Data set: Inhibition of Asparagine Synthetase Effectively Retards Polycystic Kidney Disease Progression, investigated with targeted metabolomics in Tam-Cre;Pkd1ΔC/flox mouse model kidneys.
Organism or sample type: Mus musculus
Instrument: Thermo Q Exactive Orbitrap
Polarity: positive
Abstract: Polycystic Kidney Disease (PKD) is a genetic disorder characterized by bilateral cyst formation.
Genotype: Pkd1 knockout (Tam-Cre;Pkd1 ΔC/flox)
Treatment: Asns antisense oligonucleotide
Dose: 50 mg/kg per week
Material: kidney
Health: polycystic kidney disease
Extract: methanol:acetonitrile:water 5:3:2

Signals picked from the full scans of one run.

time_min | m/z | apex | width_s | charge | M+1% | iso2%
2.17 | 87.055 | 1.8e5 | 5 | - | - | -
2.17 | 108.056 | 7.5e4 | 2 | - | - | -
2.17 | 124.051 | 7.3e4 | 5 | - | - | -
2.17 | 107.061 | 5.8e4 | 2 | - | - | -
2.17 | 183.174 | 5.6e4 | 5 | - | - | -
2.18 | 568.349 | 1.7e5 | 1 | - | - | -
2.18 | 418.243 | 9.7e4 | 1 | - | - | -
2.18 | 423.199 | 8.5e4 | 1 | - | - | -
2.18 | 149.095 | 5.7e4 | 4 | - | - | -
2.18 | 150.103 | 5.6e4 | 2 | - | - | -
2.18 | 172.170 | 2.7e5 | 2 | - | - | -
2.18 | 330.337 | 1.9e5 | 2 | - | - | -
2.18 | 524.322 | 1.7e5 | 1 | - | - | -
2.18 | 855.573 | 1.5e5 | 14 | - | - | -
2.18 | 637.468 | 1.4e5 | 4 | 2 | 83 | -
2.18 | 99.014 | 1.3e5 | 4 | - | - | -
2.18 | 373.295 | 9.9e4 | 2 | - | - | -
2.18 | 412.342 | 8.2e4 | 2 | - | - | -
2.18 | 606.377 | 7.1e4 | 2 | - | - | -
2.18 | 755.542 | 5.3e4 | 5 | - | - | -
2.18 | 68.993 | 5.3e4 | 2 | - | - | -
2.19 | 318.316 | 1.7e5 | 2 | 1 | 24 | -
2.19 | 455.385 | 1.5e5 | 1 | - | - | -
2.19 | 201.185 | 1.0e5 | 2 | - | - | -
2.19 | 586.453 | 1.0e5 | 4 | - | - | -
2.19 | 616.463 | 9.4e4 | 2 | - | - | -
2.19 | 480.295 | 8.5e4 | 1 | - | - | -
2.19 | 391.305 | 7.8e4 | 1 | - | - | -
2.19 | 343.266 | 6.3e4 | 5 | - | - | -
2.19 | 319.058 | 1.1e5 | 1 | - | - | -
2.19 | 630.479 | 6.0e4 | 4 | - | - | -
2.20 | 450.358 | 6.0e5 | 2 | 1 | 26 | -
2.20 | 298.347 | 3.8e5 | 2 | 1 | 24 | -
2.20 | 297.076 | 1.8e5 | 1 | - | - | -
2.20 | 454.374 | 1.2e5 | 4 | - | - | -
2.20 | 498.400 | 1.1e5 | 5 | - | - | -
2.20 | 542.426 | 9.3e4 | 5 | - | - | -
2.20 | 690.434 | 7.3e4 | 2 | - | - | -
2.20 | 666.434 | 1.2e5 | 3 | 1 | 45 | -
2.20 | 410.348 | 1.2e5 | 3 | - | - | -
